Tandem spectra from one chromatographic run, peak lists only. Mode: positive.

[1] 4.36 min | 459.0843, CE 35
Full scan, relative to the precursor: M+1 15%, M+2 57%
| m/z | rel. int. |
|---|---|
| 83.0598 | 46 |
| 100.0863 | 999 |
| 162.0079 | 645 |
| 162.9917 | 92 |
| 180.0186 | 24 |
| 197.9999 | 30 |
| 203.0342 | 73 |
| 249.0223 | 26 |
| 278.0608 | 49 |
| 279.0687 | 316 |
| 343.0303 | 24 |

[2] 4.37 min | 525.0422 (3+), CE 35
| m/z | rel. int. |
|---|---|
| 133.0850 | 69 |
| 162.0079 | 249 |
| 164.0061 | 569 |
| 173.4562 | 91 |
| 173.4655 | 88 |
| 205.0320 | 63 |
| 251.0198 | 90 |
| 278.0608 | 100 |
| 279.0690 | 352 |
| 280.0589 | 296 |
| 281.0668 | 999 |
| 343.0305 | 46 |
| 345.0287 | 341 |
| 507.4239 | 56 |
| 635.6271 | 55 |
| 650.6988 | 51 |
| 1092.1077 | 48 |
| 1355.4204 | 47 |

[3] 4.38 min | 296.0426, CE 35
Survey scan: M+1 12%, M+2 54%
| m/z | rel. int. |
|---|---|
| 116.0521 | 31 |
| 135.9809 | 47 |
| 197.9999 | 999 |
| 207.9951 | 45 |
| 221.0157 | 142 |
| 267.0033 | 154 |

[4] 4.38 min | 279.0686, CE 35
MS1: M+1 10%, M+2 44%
| m/z | rel. int. |
|---|---|
| 59.0489 | 46 |
| 98.0864 | 44 |
| 100.0863 | 77 |
| 124.9776 | 40 |
| 149.0226 | 291 |
| 152.8126 | 43 |
| 162.0079 | 999 |
| 162.9918 | 444 |
| 173.0508 | 113 |
| 186.0078 | 74 |
| 201.0456 | 123 |
| 203.0343 | 54 |
| 213.9243 | 38 |
| 219.0559 | 699 |
| 279.0681 | 65 |

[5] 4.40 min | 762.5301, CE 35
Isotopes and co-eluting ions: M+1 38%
| m/z | rel. int. |
|---|---|
| 89.0593 | 21 |
| 100.0863 | 999 |
| 144.9886 | 30 |
| 148.1837 | 30 |
| 204.1906 | 31 |
| 603.8742 | 35 |

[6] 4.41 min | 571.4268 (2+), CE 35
| m/z | rel. int. |
|---|---|
| 133.0852 | 999 |
| 134.0883 | 161 |
| 147.3449 | 218 |
| 147.3540 | 285 |
| 147.3648 | 289 |
| 147.3739 | 305 |
| 173.4578 | 248 |
| 173.4643 | 204 |
| 177.1113 | 491 |
| 221.1374 | 192 |
| 281.9469 | 178 |
| 345.3985 | 198 |
| 458.2793 | 177 |
| 543.8678 | 212 |
| 796.0121 | 241 |
| 849.2150 | 197 |
| 1011.4435 | 191 |
| 1117.2327 | 210 |

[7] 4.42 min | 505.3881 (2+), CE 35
| m/z | rel. int. |
|---|---|
| 133.0852 | 999 |
| 143.4097 | 197 |
| 173.4556 | 350 |
| 173.4641 | 453 |
| 177.1111 | 556 |
| 181.3760 | 208 |
| 212.9025 | 262 |
| 221.1376 | 318 |
| 222.6599 | 206 |
| 226.0004 | 218 |
| 265.5916 | 209 |
| 362.2215 | 570 |
| 444.8007 | 213 |
| 494.2527 | 236 |
| 496.9157 | 236 |
| 497.3832 | 255 |
| 503.3030 | 292 |
| 943.7296 | 225 |

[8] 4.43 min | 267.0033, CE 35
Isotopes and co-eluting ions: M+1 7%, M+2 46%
| m/z | rel. int. |
|---|---|
| 81.0695 | 208 |
| 98.9837 | 346 |
| 198.0000 | 999 |
| 245.0429 | 190 |

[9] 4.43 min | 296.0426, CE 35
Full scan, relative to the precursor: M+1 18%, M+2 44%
| m/z | rel. int. |
|---|---|
| 116.0522 | 24 |
| 135.9811 | 57 |
| 179.9894 | 31 |
| 197.9999 | 999 |
| 207.9955 | 52 |
| 221.0159 | 128 |
| 267.0034 | 162 |

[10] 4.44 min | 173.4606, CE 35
| m/z | rel. int. |
|---|---|
| 52.9456 | 899 |
| 60.0596 | 987 |
| 67.9730 | 960 |
| 68.0668 | 976 |
| 70.0648 | 999 |
| 124.9169 | 859 |
| 159.8509 | 981 |

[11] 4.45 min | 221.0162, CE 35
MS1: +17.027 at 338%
| m/z | rel. int. |
|---|---|
| 53.0140 | 35 |
| 56.0491 | 37 |
| 61.0717 | 34 |
| 62.9287 | 77 |
| 88.0391 | 32 |
| 89.9393 | 35 |
| 89.9766 | 33 |
| 90.9597 | 37 |
| 118.0376 | 39 |
| 135.9811 | 124 |
| 197.9999 | 999 |
| 202.1426 | 37 |
| 207.9956 | 48 |
| 221.0157 | 119 |

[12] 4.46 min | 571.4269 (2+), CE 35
| m/z | rel. int. |
|---|---|
| 133.0851 | 999 |
| 147.3425 | 230 |
| 147.3517 | 224 |
| 147.3715 | 224 |
| 173.4623 | 300 |
| 177.1111 | 513 |
| 221.1373 | 541 |
| 228.5690 | 153 |
| 334.2493 | 156 |
| 353.2158 | 185 |
| 416.4253 | 174 |
| 424.1845 | 162 |
| 428.7638 | 219 |
| 488.6891 | 159 |
| 492.6329 | 164 |
| 671.1985 | 180 |
| 1067.3218 | 184 |
| 1127.2026 | 166 |

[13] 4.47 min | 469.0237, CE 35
| m/z | rel. int. |
|---|---|
| 70.0646 | 22 |
| 89.0590 | 96 |
| 100.0866 | 24 |
| 100.9256 | 22 |
| 133.0850 | 37 |
| 135.9810 | 29 |
| 137.8509 | 23 |
| 179.9892 | 55 |
| 197.9998 | 999 |
| 207.9951 | 45 |
| 221.0157 | 237 |
| 238.1175 | 30 |
| 251.0622 | 52 |
| 267.0033 | 906 |
| 283.1741 | 46 |
| 296.0424 | 285 |

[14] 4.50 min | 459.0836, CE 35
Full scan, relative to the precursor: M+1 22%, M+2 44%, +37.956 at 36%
| m/z | rel. int. |
|---|---|
| 70.0612 | 122 |
| 100.0862 | 999 |
| 152.8353 | 130 |
| 162.0076 | 400 |
| 279.0691 | 291 |
| 430.4209 | 129 |
| 438.3994 | 104 |

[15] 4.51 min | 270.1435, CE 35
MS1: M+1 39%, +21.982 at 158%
| m/z | rel. int. |
|---|---|
| 59.2080 | 177 |
| 70.2280 | 154 |
| 70.3928 | 193 |
| 72.0805 | 169 |
| 89.3479 | 184 |
| 103.2885 | 180 |
| 173.4602 | 999 |
| 179.2855 | 166 |
| 203.7393 | 190 |
| 207.9310 | 177 |
| 212.5580 | 184 |
| 240.6109 | 206 |

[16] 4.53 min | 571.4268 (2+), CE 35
| m/z | rel. int. |
|---|---|
| 111.1158 | 121 |
| 115.4644 | 113 |
| 117.0900 | 234 |
| 133.0851 | 999 |
| 134.0882 | 198 |
| 140.3737 | 146 |
| 170.5232 | 138 |
| 173.4605 | 420 |
| 177.1109 | 315 |
| 207.4843 | 153 |
| 221.1371 | 206 |
| 384.7369 | 203 |
| 428.2588 | 235 |
| 441.2227 | 181 |
| 467.7801 | 198 |
| 538.1008 | 166 |
| 563.4155 | 350 |
| 1115.5216 | 198 |

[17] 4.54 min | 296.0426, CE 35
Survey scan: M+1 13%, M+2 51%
| m/z | rel. int. |
|---|---|
| 116.0521 | 34 |
| 135.9812 | 53 |
| 179.9894 | 21 |
| 198.0000 | 999 |
| 221.0159 | 345 |
| 251.0626 | 21 |
| 267.0035 | 165 |

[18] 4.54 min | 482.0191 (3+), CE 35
| m/z | rel. int. |
|---|---|
| 133.0851 | 91 |
| 138.9919 | 170 |
| 162.0078 | 93 |
| 173.4551 | 150 |
| 173.4647 | 242 |
| 184.0725 | 328 |
| 198.0002 | 178 |
| 207.9955 | 710 |
| 237.0346 | 641 |
| 238.0423 | 999 |
| 267.0038 | 58 |
| 283.1743 | 358 |
| 296.0432 | 52 |
| 341.3040 | 61 |
| 464.3122 | 52 |
| 465.3771 | 91 |
| 655.7471 | 47 |
| 867.4714 | 47 |

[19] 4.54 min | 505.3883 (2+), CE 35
| m/z | rel. int. |
|---|---|
| 133.0851 | 999 |
| 167.0757 | 178 |
| 173.4601 | 388 |
| 177.1111 | 545 |
| 193.8202 | 158 |
| 199.1239 | 197 |
| 221.1377 | 590 |
| 242.5964 | 167 |
| 292.3389 | 171 |
| 306.6116 | 200 |
| 328.9754 | 192 |
| 348.7733 | 211 |
| 362.2209 | 375 |
| 364.9148 | 174 |
| 370.7334 | 215 |
| 649.6069 | 200 |
| 652.4083 | 207 |
| 732.7741 | 218 |

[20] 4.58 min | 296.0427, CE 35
| m/z | rel. int. |
|---|---|
| 135.9805 | 38 |
| 166.0276 | 32 |
| 170.8930 | 35 |
| 198.0000 | 999 |
| 221.0158 | 298 |
| 267.0036 | 174 |

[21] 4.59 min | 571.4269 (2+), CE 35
| m/z | rel. int. |
|---|---|
| 133.0851 | 999 |
| 133.1738 | 122 |
| 134.0888 | 135 |
| 164.2526 | 116 |
| 173.4558 | 522 |
| 173.4653 | 620 |
| 177.1110 | 400 |
| 217.1537 | 125 |
| 217.4271 | 116 |
| 221.1371 | 245 |
| 224.0943 | 113 |
| 237.5596 | 129 |
| 352.8012 | 138 |
| 476.7130 | 137 |
| 608.3840 | 165 |
| 631.6678 | 157 |
| 653.4083 | 187 |
| 1113.2181 | 153 |

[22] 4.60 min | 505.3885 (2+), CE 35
| m/z | rel. int. |
|---|---|
| 133.0851 | 999 |
| 173.4559 | 441 |
| 173.4651 | 631 |
| 177.1111 | 491 |
| 196.6958 | 151 |
| 221.1365 | 157 |
| 240.8117 | 154 |
| 283.1744 | 148 |
| 290.2566 | 188 |
| 344.8596 | 165 |
| 362.2209 | 343 |
| 497.7182 | 163 |
| 547.3295 | 183 |
| 590.2414 | 165 |
| 591.3536 | 209 |
| 629.0864 | 149 |
| 652.4084 | 195 |
| 860.3868 | 163 |

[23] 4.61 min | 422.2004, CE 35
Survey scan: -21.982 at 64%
| m/z | rel. int. |
|---|---|
| 71.0166 | 46 |
| 96.0499 | 39 |
| 176.1364 | 40 |
| 306.1424 | 36 |
| 378.1743 | 48 |
| 386.4707 | 42 |
| 404.1899 | 67 |
| 422.2000 | 999 |

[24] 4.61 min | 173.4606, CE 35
| m/z | rel. int. |
|---|---|
| 72.0803 | 999 |
| 82.0194 | 717 |
| 84.0383 | 870 |
| 104.0075 | 722 |
| 104.8809 | 724 |

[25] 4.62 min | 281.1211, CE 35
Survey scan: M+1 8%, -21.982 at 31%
| m/z | rel. int. |
|---|---|
| 59.0752 | 91 |
| 80.9601 | 98 |
| 84.0610 | 105 |
| 108.0937 | 101 |
| 140.9062 | 91 |
| 196.9415 | 117 |
| 209.0250 | 107 |
| 240.1230 | 105 |
| 245.1369 | 112 |
| 264.0971 | 102 |
| 281.1209 | 999 |

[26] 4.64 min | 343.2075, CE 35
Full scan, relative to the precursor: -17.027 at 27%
| m/z | rel. int. |
|---|---|
| 63.0515 | 337 |
| 70.0647 | 433 |
| 70.9188 | 347 |
| 86.0959 | 417 |
| 128.0701 | 501 |
| 240.2312 | 999 |
| 242.7799 | 376 |
| 313.3823 | 320 |

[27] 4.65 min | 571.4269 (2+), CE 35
| m/z | rel. int. |
|---|---|
| 115.8136 | 105 |
| 117.0902 | 153 |
| 119.1796 | 93 |
| 133.0852 | 999 |
| 134.0888 | 199 |
| 147.3351 | 166 |
| 147.3452 | 155 |
| 147.3548 | 308 |
| 147.3635 | 315 |
| 147.3730 | 195 |
| 147.3826 | 126 |
| 147.3907 | 111 |
| 173.4633 | 292 |
| 177.1113 | 459 |
| 199.1241 | 172 |
| 240.7073 | 186 |
| 276.7081 | 151 |
| 283.1717 | 137 |

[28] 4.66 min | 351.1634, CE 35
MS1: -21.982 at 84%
| m/z | rel. int. |
|---|---|
| 69.3542 | 59 |
| 70.6833 | 54 |
| 140.5358 | 67 |
| 154.2903 | 58 |
| 173.4577 | 103 |
| 173.4650 | 85 |
| 232.8622 | 69 |
| 310.6808 | 58 |
| 351.1630 | 999 |

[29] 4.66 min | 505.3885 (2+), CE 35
| m/z | rel. int. |
|---|---|
| 133.0851 | 855 |
| 173.4568 | 999 |
| 173.4664 | 450 |
| 177.1115 | 257 |
| 180.7906 | 139 |
| 184.6776 | 123 |
| 199.1242 | 148 |
| 213.3610 | 136 |
| 233.8089 | 135 |
| 362.2216 | 541 |
| 412.7372 | 149 |
| 443.8990 | 191 |
| 492.6043 | 145 |
| 508.7632 | 143 |
| 509.0822 | 146 |
| 509.8893 | 153 |
| 591.3580 | 232 |
| 801.1475 | 164 |

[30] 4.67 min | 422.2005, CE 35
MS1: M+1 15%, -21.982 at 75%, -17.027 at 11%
| m/z | rel. int. |
|---|---|
| 65.9673 | 42 |
| 183.9685 | 43 |
| 195.1221 | 58 |
| 203.9738 | 46 |
| 211.1555 | 50 |
| 376.8084 | 45 |
| 378.1741 | 121 |
| 422.2002 | 999 |

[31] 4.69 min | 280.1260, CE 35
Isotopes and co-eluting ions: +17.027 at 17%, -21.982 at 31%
| m/z | rel. int. |
|---|---|
| 150.0261 | 89 |
| 194.0893 | 185 |
| 210.2311 | 91 |
| 220.0592 | 226 |
| 280.1257 | 999 |

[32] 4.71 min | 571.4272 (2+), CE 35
| m/z | rel. int. |
|---|---|
| 133.0852 | 999 |
| 147.3463 | 395 |
| 147.3562 | 571 |
| 147.3660 | 435 |
| 147.3750 | 250 |
| 173.4610 | 489 |
| 177.1113 | 472 |
| 178.4927 | 258 |
| 207.7796 | 241 |
| 216.0279 | 273 |
| 221.1376 | 313 |
| 231.4017 | 309 |
| 269.8018 | 266 |
| 325.8179 | 300 |
| 331.4532 | 308 |
| 335.8551 | 244 |
| 377.1234 | 364 |
| 693.7318 | 282 |

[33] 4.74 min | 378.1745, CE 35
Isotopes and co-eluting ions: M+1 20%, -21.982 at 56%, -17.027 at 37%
| m/z | rel. int. |
|---|---|
| 82.9435 | 49 |
| 97.9358 | 48 |
| 108.1170 | 50 |
| 120.0801 | 103 |
| 124.1315 | 42 |
| 180.1011 | 111 |
| 276.1307 | 63 |
| 284.7439 | 52 |
| 318.1237 | 140 |
| 337.1179 | 103 |
| 378.1743 | 999 |

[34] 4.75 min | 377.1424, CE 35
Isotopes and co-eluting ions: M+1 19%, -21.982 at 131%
| m/z | rel. int. |
|---|---|
| 195.1224 | 78 |
| 204.8906 | 56 |
| 221.0532 | 70 |
| 239.0633 | 165 |
| 317.1209 | 506 |
| 336.1155 | 810 |
| 377.1425 | 999 |

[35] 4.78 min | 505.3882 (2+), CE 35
| m/z | rel. int. |
|---|---|
| 102.0671 | 148 |
| 112.0860 | 183 |
| 133.0852 | 999 |
| 158.6795 | 161 |
| 173.4561 | 367 |
| 173.4652 | 390 |
| 177.1112 | 529 |
| 199.1241 | 224 |
| 221.1373 | 274 |
| 362.2214 | 353 |
| 362.7247 | 239 |
| 439.8111 | 148 |
| 488.2121 | 148 |
| 496.8767 | 170 |
| 503.3061 | 159 |
| 542.7248 | 146 |
| 568.2233 | 154 |
| 648.2454 | 155 |

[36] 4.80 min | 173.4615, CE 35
| m/z | rel. int. |
|---|---|
| 55.0918 | 227 |
| 60.1375 | 226 |
| 62.4383 | 215 |
| 64.2858 | 213 |
| 107.1479 | 241 |
| 109.5489 | 235 |
| 138.9645 | 250 |
| 173.4586 | 999 |

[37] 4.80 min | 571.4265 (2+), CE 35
| m/z | rel. int. |
|---|---|
| 133.0852 | 999 |
| 173.4630 | 498 |
| 177.1111 | 650 |
| 178.1148 | 205 |
| 186.2791 | 147 |
| 221.1379 | 196 |
| 318.5498 | 150 |
| 335.9932 | 161 |
| 352.8355 | 153 |
| 379.1099 | 168 |
| 430.0583 | 169 |
| 540.2496 | 186 |
| 563.4131 | 272 |
| 692.3380 | 179 |
| 698.3553 | 189 |
| 824.4285 | 229 |
| 950.1761 | 157 |
| 1019.6278 | 199 |

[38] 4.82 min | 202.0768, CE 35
| m/z | rel. int. |
|---|---|
| 92.9835 | 30 |
| 94.9188 | 28 |
| 102.1170 | 30 |
| 143.0889 | 29 |
| 153.8905 | 32 |
| 174.9073 | 38 |
| 202.0768 | 999 |

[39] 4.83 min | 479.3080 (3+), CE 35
| m/z | rel. int. |
|---|---|
| 132.5930 | 259 |
| 133.0852 | 999 |
| 144.3438 | 258 |
| 147.3412 | 300 |
| 161.9064 | 346 |
| 164.6285 | 349 |
| 173.4589 | 752 |
| 173.4666 | 320 |
| 174.3401 | 297 |
| 177.8792 | 337 |
| 195.5891 | 297 |
| 249.9544 | 390 |
| 284.0206 | 357 |
| 286.0177 | 457 |
| 580.2040 | 394 |
| 727.7131 | 398 |
| 1347.8682 | 420 |

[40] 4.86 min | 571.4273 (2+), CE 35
| m/z | rel. int. |
|---|---|
| 127.6112 | 144 |
| 133.0852 | 999 |
| 142.3381 | 155 |
| 147.2196 | 141 |
| 173.4576 | 610 |
| 173.4661 | 342 |
| 177.1116 | 664 |
| 177.1610 | 171 |
| 178.1139 | 190 |
| 182.3089 | 148 |
| 183.0099 | 142 |
| 183.2093 | 156 |
| 195.2554 | 189 |
| 214.0928 | 177 |
| 563.4140 | 258 |
| 695.7902 | 234 |
| 738.4954 | 218 |
| 1065.5287 | 209 |

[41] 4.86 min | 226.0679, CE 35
| m/z | rel. int. |
|---|---|
| 70.0647 | 934 |
| 180.1491 | 207 |
| 181.0955 | 200 |
| 226.0675 | 999 |

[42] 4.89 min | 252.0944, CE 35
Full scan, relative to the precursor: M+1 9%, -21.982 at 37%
| m/z | rel. int. |
|---|---|
| 83.9556 | 68 |
| 139.9416 | 70 |
| 142.9885 | 66 |
| 186.9843 | 70 |
| 196.1113 | 72 |
| 234.0842 | 92 |
| 252.0944 | 999 |

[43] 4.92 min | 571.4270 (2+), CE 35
| m/z | rel. int. |
|---|---|
| 117.0685 | 126 |
| 117.0904 | 168 |
| 123.2037 | 145 |
| 123.5437 | 139 |
| 133.0850 | 999 |
| 149.5148 | 136 |
| 162.5701 | 139 |
| 171.0448 | 143 |
| 173.4563 | 398 |
| 173.4656 | 281 |
| 177.1114 | 486 |
| 213.9259 | 134 |
| 221.1373 | 291 |
| 225.2482 | 153 |
| 254.7587 | 155 |
| 863.7023 | 164 |
| 867.4828 | 200 |
| 1118.8422 | 198 |

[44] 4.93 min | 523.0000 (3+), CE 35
| m/z | rel. int. |
|---|---|
| 133.0853 | 999 |
| 147.3438 | 300 |
| 147.3529 | 512 |
| 147.3625 | 475 |
| 147.3714 | 354 |
| 173.4599 | 609 |
| 177.1113 | 282 |
| 199.1249 | 413 |
| 221.1377 | 409 |
| 243.1508 | 284 |
| 256.1418 | 282 |
| 317.6863 | 302 |
| 596.5114 | 313 |
| 629.3459 | 340 |
| 864.9528 | 337 |
| 972.9059 | 285 |
| 1259.8894 | 285 |
| 1310.4753 | 334 |

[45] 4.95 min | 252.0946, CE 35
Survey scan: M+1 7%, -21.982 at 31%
| m/z | rel. int. |
|---|---|
| 79.9186 | 43 |
| 83.8796 | 41 |
| 108.0978 | 39 |
| 222.0839 | 78 |
| 234.0842 | 114 |
| 252.0946 | 999 |

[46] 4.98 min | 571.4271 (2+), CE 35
| m/z | rel. int. |
|---|---|
| 109.2672 | 80 |
| 133.0852 | 999 |
| 133.9026 | 85 |
| 134.0888 | 127 |
| 173.4568 | 226 |
| 173.4655 | 253 |
| 177.1115 | 629 |
| 181.0724 | 110 |
| 192.0045 | 104 |
| 207.5449 | 114 |
| 214.6277 | 109 |
| 221.1377 | 136 |
| 276.8409 | 112 |
| 346.4629 | 114 |
| 658.9656 | 146 |
| 784.4823 | 129 |
| 874.1710 | 133 |
| 905.6938 | 218 |

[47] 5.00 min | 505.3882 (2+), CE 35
| m/z | rel. int. |
|---|---|
| 114.5294 | 116 |
| 120.4851 | 130 |
| 125.3497 | 133 |
| 133.0852 | 999 |
| 163.1665 | 149 |
| 169.5189 | 167 |
| 173.4577 | 282 |
| 173.4648 | 195 |
| 177.1115 | 607 |
| 182.4323 | 203 |
| 199.1249 | 199 |
| 256.1981 | 192 |
| 362.2195 | 320 |
| 402.8163 | 198 |
| 488.3584 | 197 |
| 503.3057 | 230 |
| 709.9277 | 204 |
| 712.3087 | 233 |

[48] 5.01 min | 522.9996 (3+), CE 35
| m/z | rel. int. |
|---|---|
| 133.0852 | 999 |
| 147.3431 | 270 |
| 147.3523 | 337 |
| 147.3610 | 411 |
| 147.3703 | 337 |
| 173.4620 | 476 |
| 177.1111 | 738 |
| 221.1374 | 547 |
| 287.4169 | 272 |
| 323.1708 | 293 |
| 390.3254 | 293 |
| 423.9597 | 244 |
| 701.3859 | 293 |
| 702.2173 | 259 |
| 724.5358 | 240 |
| 1118.6121 | 253 |
| 1130.1489 | 250 |
| 1474.4402 | 269 |

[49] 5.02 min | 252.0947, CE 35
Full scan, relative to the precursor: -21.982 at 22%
| m/z | rel. int. |
|---|---|
| 67.9802 | 412 |
| 70.0648 | 999 |
| 87.0435 | 594 |
| 124.9819 | 450 |
| 154.1750 | 498 |
| 164.8466 | 464 |
| 232.2442 | 518 |
| 235.0627 | 495 |
| 244.8542 | 428 |

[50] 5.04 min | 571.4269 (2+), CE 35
| m/z | rel. int. |
|---|---|
| 117.0905 | 117 |
| 133.0852 | 922 |
| 134.0886 | 115 |
| 165.9836 | 117 |
| 173.4503 | 230 |
| 173.4613 | 999 |
| 173.4716 | 139 |
| 177.1114 | 439 |
| 184.6168 | 99 |
| 187.1109 | 124 |
| 199.6256 | 103 |
| 208.5083 | 118 |
| 260.7918 | 107 |
| 269.1100 | 159 |
| 280.7039 | 135 |
| 514.2247 | 289 |
| 899.0784 | 141 |
| 1094.1021 | 137 |

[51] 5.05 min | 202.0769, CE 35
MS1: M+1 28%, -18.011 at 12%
| m/z | rel. int. |
|---|---|
| 69.0658 | 26 |
| 79.8970 | 24 |
| 86.0595 | 78 |
| 88.0387 | 32 |
| 102.0906 | 27 |
| 114.0542 | 68 |
| 125.0261 | 29 |
| 148.8679 | 31 |
| 156.1375 | 47 |
| 200.0607 | 32 |
| 202.0768 | 999 |

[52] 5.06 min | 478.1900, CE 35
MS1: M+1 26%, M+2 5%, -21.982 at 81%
| m/z | rel. int. |
|---|---|
| 89.0594 | 16 |
| 156.0484 | 15 |
| 179.9381 | 15 |
| 238.2812 | 17 |
| 280.1258 | 58 |
| 281.1617 | 15 |
| 337.1465 | 21 |
| 361.1473 | 68 |
| 478.1893 | 999 |

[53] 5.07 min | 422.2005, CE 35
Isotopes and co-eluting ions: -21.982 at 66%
| m/z | rel. int. |
|---|---|
| 91.8939 | 39 |
| 177.0828 | 36 |
| 274.0557 | 39 |
| 295.1680 | 38 |
| 298.8953 | 36 |
| 323.6573 | 42 |
| 399.8849 | 35 |
| 404.1902 | 57 |
| 422.2000 | 999 |

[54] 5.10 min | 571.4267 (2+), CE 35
| m/z | rel. int. |
|---|---|
| 133.0852 | 999 |
| 134.0883 | 191 |
| 147.3371 | 210 |
| 147.3462 | 290 |
| 147.3554 | 304 |
| 147.3661 | 277 |
| 147.3755 | 172 |
| 173.4634 | 219 |
| 177.1112 | 516 |
| 221.1377 | 224 |
| 264.8525 | 199 |
| 351.1839 | 174 |
| 514.2250 | 854 |
| 624.5643 | 189 |
| 693.3100 | 181 |
| 777.2209 | 197 |
| 971.4683 | 207 |
| 1045.8555 | 181 |

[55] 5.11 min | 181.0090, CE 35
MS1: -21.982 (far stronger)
| m/z | rel. int. |
|---|---|
| 75.8845 | 578 |
| 77.9332 | 632 |
| 121.0753 | 823 |
| 163.0858 | 899 |
| 181.0093 | 999 |

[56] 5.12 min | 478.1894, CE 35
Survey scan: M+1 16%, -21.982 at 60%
| m/z | rel. int. |
|---|---|
| 89.0592 | 15 |
| 117.1117 | 12 |
| 144.9133 | 16 |
| 147.8279 | 13 |
| 199.8768 | 13 |
| 202.1580 | 12 |
| 244.0818 | 14 |
| 280.1253 | 69 |
| 300.9913 | 13 |
| 312.6927 | 12 |
| 337.1478 | 28 |
| 361.1471 | 46 |
| 478.1893 | 999 |

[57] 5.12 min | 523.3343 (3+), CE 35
| m/z | rel. int. |
|---|---|
| 133.0853 | 615 |
| 133.0970 | 126 |
| 136.6261 | 118 |
| 142.6057 | 145 |
| 158.6883 | 172 |
| 159.1666 | 144 |
| 173.4598 | 999 |
| 177.1117 | 394 |
| 217.6834 | 167 |
| 248.1383 | 161 |
| 641.6137 | 204 |
| 773.6602 | 190 |
| 779.8351 | 209 |
| 914.6749 | 239 |
| 1193.8668 | 211 |
| 1249.1063 | 198 |

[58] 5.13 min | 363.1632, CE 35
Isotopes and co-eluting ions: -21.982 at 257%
| m/z | rel. int. |
|---|---|
| 79.9086 | 52 |
| 114.9584 | 61 |
| 128.8411 | 61 |
| 130.9537 | 56 |
| 141.9308 | 58 |
| 165.0993 | 90 |
| 184.1049 | 57 |
| 195.1612 | 53 |
| 223.0185 | 60 |
| 305.1416 | 60 |
| 363.1628 | 999 |

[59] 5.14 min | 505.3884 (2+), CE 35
| m/z | rel. int. |
|---|---|
| 124.9772 | 116 |
| 131.7703 | 117 |
| 133.0852 | 999 |
| 134.0891 | 154 |
| 141.0068 | 118 |
| 155.0980 | 217 |
| 173.4562 | 234 |
| 173.4638 | 301 |
| 177.1115 | 569 |
| 202.3725 | 154 |
| 217.8752 | 136 |
| 221.1370 | 176 |
| 229.2976 | 143 |
| 362.2210 | 295 |
| 424.2051 | 169 |
| 585.7187 | 162 |
| 613.9988 | 182 |
| 630.6672 | 175 |

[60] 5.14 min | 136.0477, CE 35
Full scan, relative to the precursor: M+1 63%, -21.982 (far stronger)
| m/z | rel. int. |
|---|---|
| 83.9659 | 674 |
| 119.0344 | 999 |
| 136.0477 | 701 |

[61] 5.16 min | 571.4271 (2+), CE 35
| m/z | rel. int. |
|---|---|
| 133.0853 | 541 |
| 173.4583 | 999 |
| 177.1113 | 199 |
| 215.3969 | 98 |
| 241.9894 | 89 |
| 250.3610 | 86 |
| 341.3417 | 89 |
| 382.8284 | 89 |
| 514.2264 | 215 |
| 597.6900 | 120 |
| 636.3871 | 124 |
| 721.0250 | 114 |
| 824.4544 | 100 |
| 860.8755 | 94 |
| 954.6359 | 99 |
| 1023.4618 | 105 |
| 1103.3854 | 97 |
| 1125.0963 | 117 |

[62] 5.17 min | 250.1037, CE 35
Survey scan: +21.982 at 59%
| m/z | rel. int. |
|---|---|
| 86.0708 | 36 |
| 114.0656 | 999 |

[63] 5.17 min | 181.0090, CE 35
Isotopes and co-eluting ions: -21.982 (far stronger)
| m/z | rel. int. |
|---|---|
| 88.9940 | 808 |
| 104.9276 | 602 |
| 155.1414 | 626 |
| 158.1745 | 665 |
| 181.0087 | 999 |

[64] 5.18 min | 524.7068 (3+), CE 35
| m/z | rel. int. |
|---|---|
| 133.0853 | 188 |
| 173.4612 | 999 |
| 180.4532 | 89 |
| 191.3176 | 92 |
| 192.2748 | 87 |
| 240.5414 | 93 |
| 250.6957 | 114 |
| 258.3968 | 107 |
| 259.2858 | 102 |
| 368.9937 | 107 |
| 506.0215 | 105 |
| 507.4242 | 232 |
| 738.4830 | 110 |
| 776.9978 | 113 |
| 777.0682 | 113 |
| 996.5394 | 112 |
| 1136.5128 | 127 |
| 1193.0511 | 120 |

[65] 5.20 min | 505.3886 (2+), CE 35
| m/z | rel. int. |
|---|---|
| 118.1721 | 159 |
| 133.0852 | 999 |
| 173.4642 | 517 |
| 177.1115 | 302 |
| 192.1447 | 138 |
| 221.1375 | 317 |
| 224.3407 | 175 |
| 227.2682 | 147 |
| 283.1385 | 173 |
| 291.7073 | 174 |
| 347.2714 | 202 |
| 391.7943 | 197 |
| 476.7043 | 253 |
| 575.3212 | 213 |
| 764.5234 | 175 |
| 772.6027 | 215 |
| 852.4622 | 190 |
| 948.2613 | 186 |

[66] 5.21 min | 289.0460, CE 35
| m/z | rel. int. |
|---|---|
| 57.0695 | 234 |
| 87.9766 | 162 |
| 93.0661 | 98 |
| 102.0756 | 98 |
| 113.1488 | 92 |
| 154.9446 | 95 |
| 157.0926 | 88 |
| 171.1377 | 177 |
| 193.9977 | 999 |
| 254.7934 | 109 |
| 261.9501 | 102 |
| 289.0454 | 503 |

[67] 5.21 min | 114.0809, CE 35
| m/z | rel. int. |
|---|---|
| 72.0440 | 445 |
| 86.0708 | 999 |

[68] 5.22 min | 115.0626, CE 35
| m/z | rel. int. |
|---|---|
| 70.0565 | 121 |
| 70.0647 | 543 |
| 84.1048 | 115 |
| 87.0741 | 246 |
| 115.0626 | 999 |

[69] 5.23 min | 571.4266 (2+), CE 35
| m/z | rel. int. |
|---|---|
| 120.4016 | 102 |
| 123.9447 | 83 |
| 133.0853 | 333 |
| 169.0634 | 90 |
| 170.9518 | 102 |
| 173.4539 | 261 |
| 173.4632 | 999 |
| 177.1113 | 220 |
| 194.9310 | 111 |
| 198.9996 | 103 |
| 254.7210 | 105 |
| 371.2274 | 147 |
| 563.4138 | 140 |
| 622.1460 | 127 |
| 800.0716 | 133 |

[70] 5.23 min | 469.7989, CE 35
| m/z | rel. int. |
|---|---|
| 89.0592 | 919 |
| 105.0692 | 531 |
| 133.0852 | 999 |
| 139.0867 | 396 |
| 193.0255 | 389 |
| 380.7589 | 418 |
| 424.1420 | 420 |

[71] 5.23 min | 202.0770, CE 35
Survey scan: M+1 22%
| m/z | rel. int. |
|---|---|
| 73.0937 | 26 |
| 102.0907 | 32 |
| 104.0367 | 31 |
| 202.0768 | 999 |

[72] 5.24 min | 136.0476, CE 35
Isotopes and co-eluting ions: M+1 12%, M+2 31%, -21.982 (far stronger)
| m/z | rel. int. |
|---|---|
| 81.0443 | 36 |
| 118.0394 | 179 |
| 131.9255 | 36 |
| 136.0499 | 999 |

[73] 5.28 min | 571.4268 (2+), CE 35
| m/z | rel. int. |
|---|---|
| 129.4330 | 106 |
| 133.0853 | 503 |
| 173.4540 | 160 |
| 173.4632 | 999 |
| 176.4839 | 83 |
| 177.1110 | 202 |
| 198.7201 | 75 |
| 221.1371 | 215 |
| 269.8408 | 102 |
| 273.0244 | 105 |
| 428.7608 | 102 |
| 476.4434 | 92 |
| 553.2501 | 100 |
| 563.4153 | 135 |
| 592.3118 | 98 |
| 599.8128 | 109 |
| 632.0005 | 106 |
| 872.0884 | 101 |

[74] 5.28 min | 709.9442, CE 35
| m/z | rel. int. |
|---|---|
| 87.0439 | 207 |
| 89.0598 | 999 |
| 93.0490 | 112 |
| 124.0810 | 153 |
| 133.0863 | 749 |
| 177.1127 | 206 |
| 248.1073 | 121 |
| 370.3357 | 114 |
| 612.8899 | 113 |

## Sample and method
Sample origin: Homo sapiens
Acquired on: Obitrap ID-X Tribrid
Material: tibial bone
Method: HILIC, positive ESI, metabolomics
Clinical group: deceased body donor
Time: 2-10 days (fresh, pre-placement)
Decomposition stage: Fresh
Project: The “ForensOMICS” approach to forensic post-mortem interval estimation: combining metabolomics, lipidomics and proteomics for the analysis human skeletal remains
